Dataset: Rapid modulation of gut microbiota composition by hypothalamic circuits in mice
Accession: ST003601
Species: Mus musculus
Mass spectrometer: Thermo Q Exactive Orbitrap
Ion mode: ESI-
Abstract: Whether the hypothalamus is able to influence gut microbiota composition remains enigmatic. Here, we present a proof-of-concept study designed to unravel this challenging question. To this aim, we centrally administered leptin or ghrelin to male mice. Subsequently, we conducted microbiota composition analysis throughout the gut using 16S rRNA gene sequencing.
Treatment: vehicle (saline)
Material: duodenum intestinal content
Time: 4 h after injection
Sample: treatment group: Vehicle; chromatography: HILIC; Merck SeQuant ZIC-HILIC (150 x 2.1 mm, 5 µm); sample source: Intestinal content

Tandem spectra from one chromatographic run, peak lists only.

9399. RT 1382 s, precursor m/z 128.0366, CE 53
> 63.113=10
> 63.628=10
> 64.507=10
> 74.405=10
> 82.325=12
> 86.729=10
> 91.992=23
> 94.321=10
> 113.287=13
> 128.037=100

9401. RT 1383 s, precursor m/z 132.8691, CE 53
> 68.996=53
> 71.686=12
> 72.728=11
> 91.990=17
> 132.869=100

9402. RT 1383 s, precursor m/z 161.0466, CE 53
> 58.929=67
> 59.014=100
> 69.940=71
> 73.064=68
> 96.873=75

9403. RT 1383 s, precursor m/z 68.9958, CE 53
> 54.618=82
> 59.450=100

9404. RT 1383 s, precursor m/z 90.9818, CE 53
> 51.328=80
> 77.352=100
> 87.129=87

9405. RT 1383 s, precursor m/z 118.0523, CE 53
> 91.990=100
> 101.372=98
> 102.597=96

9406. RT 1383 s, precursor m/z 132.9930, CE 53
> 50.960=22
> 57.982=22
> 68.996=100
> 71.014=26
> 85.976=24
> 91.991=34
> 101.855=23

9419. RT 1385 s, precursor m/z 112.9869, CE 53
> 68.996=100
> 112.987=5

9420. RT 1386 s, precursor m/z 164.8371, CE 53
> 78.960=23
> 110.113=10
> 135.066=14
> 164.837=100

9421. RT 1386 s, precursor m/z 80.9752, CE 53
> 52.956=79
> 56.635=77
> 61.072=82
> 67.993=100
> 70.513=96

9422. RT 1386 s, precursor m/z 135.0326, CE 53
> 65.015=42
> 66.010=19
> 89.025=35
> 91.992=12
> 92.026=100
> 135.033=49

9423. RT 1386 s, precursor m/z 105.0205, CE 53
> 53.386=10
> 59.014=100
> 62.834=12
> 64.294=11
> 66.756=10
> 84.906=11
> 96.333=14
> 98.414=14

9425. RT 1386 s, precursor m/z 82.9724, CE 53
> 51.196=100
> 71.586=99

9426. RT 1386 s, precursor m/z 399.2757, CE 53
> 58.084=36
> 73.880=32
> 74.039=35
> 88.980=34
> 91.858=36
> 91.991=100
> 135.095=33

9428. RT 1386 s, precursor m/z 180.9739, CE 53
> 53.439=35
> 54.945=35
> 74.772=36
> 76.989=39
> 91.605=42
> 92.921=100
> 117.526=44

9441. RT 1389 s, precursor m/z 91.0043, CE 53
> 60.683=77
> 64.928=82
> 82.458=93
> 84.879=100

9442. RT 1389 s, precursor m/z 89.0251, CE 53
> 50.024=1
> 71.014=4
> 85.094=2
> 87.009=2
> 89.025=100

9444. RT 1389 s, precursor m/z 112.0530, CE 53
> 58.178=6
> 63.718=6
> 70.388=6
> 76.082=8
> 90.174=5
> 91.219=6
> 112.053=100

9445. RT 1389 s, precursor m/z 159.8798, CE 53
> 61.988=100
> 67.919=13
> 91.992=21
> 141.870=93
> 159.880=62

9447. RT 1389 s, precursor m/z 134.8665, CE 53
> 65.015=38
> 66.010=15
> 89.025=46
> 91.992=16
> 92.026=100
> 134.867=71

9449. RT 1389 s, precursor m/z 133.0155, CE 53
> 50.010=21
> 56.067=21
> 68.996=100
> 115.005=47

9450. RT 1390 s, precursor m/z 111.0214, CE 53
> 55.888=61
> 56.473=57
> 60.090=53
> 78.960=58
> 85.244=56
> 86.534=56
> 111.021=100

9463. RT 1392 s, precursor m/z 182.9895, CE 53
> 68.996=100
> 112.987=23

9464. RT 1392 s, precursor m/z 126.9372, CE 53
> 53.544=7
> 68.888=8
> 72.767=9
> 82.947=100
> 94.036=8
> 110.460=9

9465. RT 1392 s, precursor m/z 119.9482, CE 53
> 61.988=100
> 69.032=4
> 80.976=4
> 107.993=4

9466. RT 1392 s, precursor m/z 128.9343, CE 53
> 63.091=15
> 64.798=16
> 74.672=20
> 81.166=14
> 84.944=100
> 86.733=16
> 116.682=19

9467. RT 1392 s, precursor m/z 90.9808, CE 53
> 50.758=66
> 61.435=78
> 73.206=78
> 79.359=73
> 81.959=71
> 87.367=100

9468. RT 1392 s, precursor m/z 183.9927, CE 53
> 57.976=37
> 61.988=10
> 68.996=100
> 69.999=49
> 91.993=15
> 112.987=11
> 113.991=17

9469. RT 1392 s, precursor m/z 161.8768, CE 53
> 64.072=19
> 131.957=25
> 143.866=100
> 161.878=41

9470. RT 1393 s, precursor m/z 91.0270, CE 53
> 53.034=88
> 72.036=94
> 86.756=100

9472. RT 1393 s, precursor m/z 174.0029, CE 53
> 55.003=6
> 61.988=100
> 67.907=6
> 89.025=8
> 91.987=9
> 91.992=15
> 125.887=8
> 172.063=9

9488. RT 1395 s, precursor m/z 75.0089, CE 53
> 51.301=8
> 55.064=9
> 56.070=9
> 63.078=9
> 70.037=9
> 72.078=9
> 75.009=100

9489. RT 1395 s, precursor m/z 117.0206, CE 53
> 58.925=16
> 60.913=17
> 73.030=100
> 99.927=21

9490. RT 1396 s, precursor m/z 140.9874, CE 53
> 50.648=61
> 51.720=69
> 67.821=81
> 72.856=69
> 83.462=70
> 83.776=75
> 87.793=81
> 89.327=82
> 91.990=100
> 97.009=70
> 102.222=70
> 135.443=78

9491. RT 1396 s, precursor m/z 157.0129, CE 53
> 80.564=19
> 83.979=18
> 86.722=20
> 88.135=18
> 88.187=17
> 89.025=100
> 91.991=29
> 129.483=18

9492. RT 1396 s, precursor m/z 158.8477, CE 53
> 58.483=39
> 65.293=44
> 69.620=55
> 71.063=51
> 77.921=45
> 81.274=48
> 95.713=53
> 133.730=59
> 158.849=100

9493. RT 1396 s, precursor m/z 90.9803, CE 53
> 55.469=74
> 56.024=100
> 60.572=72

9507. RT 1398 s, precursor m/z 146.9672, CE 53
> 61.988=100

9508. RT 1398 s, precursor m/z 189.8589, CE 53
> 61.988=100
> 143.866=62
> 161.877=40
> 189.859=6

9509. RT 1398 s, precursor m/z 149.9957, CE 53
> 69.894=54
> 91.991=64
> 119.653=62
> 121.352=61
> 149.996=100

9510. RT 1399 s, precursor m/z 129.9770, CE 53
> 61.988=100
> 91.990=6

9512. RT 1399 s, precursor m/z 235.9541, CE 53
> 55.916=7
> 61.988=100
> 91.994=11
> 152.874=7
> 152.989=6
> 155.930=8
> 185.788=8

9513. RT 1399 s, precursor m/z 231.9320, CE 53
> 58.715=10
> 61.988=100
> 68.664=11
> 80.405=10
> 99.927=13
> 122.228=12
> 129.657=11
> 132.367=11
> 188.575=11
> 197.750=12

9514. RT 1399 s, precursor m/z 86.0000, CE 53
> 58.140=24
> 58.856=26
> 62.388=29
> 71.176=33
> 80.499=33
> 81.710=31
> 86.000=100

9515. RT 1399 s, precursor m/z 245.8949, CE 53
> 61.988=100
> 91.993=8

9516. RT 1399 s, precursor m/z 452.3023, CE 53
> 91.988=100
> 91.994=76
> 134.132=40
> 179.870=40
> 309.800=41
> 333.990=41
> 421.932=49

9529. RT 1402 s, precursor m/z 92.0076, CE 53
> 54.861=100
> 78.755=90
> 78.877=93

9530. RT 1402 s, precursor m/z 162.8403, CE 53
> 56.902=2
> 61.988=9
> 91.994=3
> 162.840=100

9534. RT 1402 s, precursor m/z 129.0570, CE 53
> 57.693=15
> 84.944=100
> 86.490=18
> 91.991=22
> 112.743=16
> 119.761=17

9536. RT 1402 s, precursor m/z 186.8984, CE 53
> 61.988=100
> 91.990=10
> 118.902=9
> 122.895=49
> 186.898=10

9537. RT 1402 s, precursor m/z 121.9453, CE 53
> 61.988=100
> 63.993=12
> 85.914=13
> 91.991=12
> 94.031=36
> 106.923=11
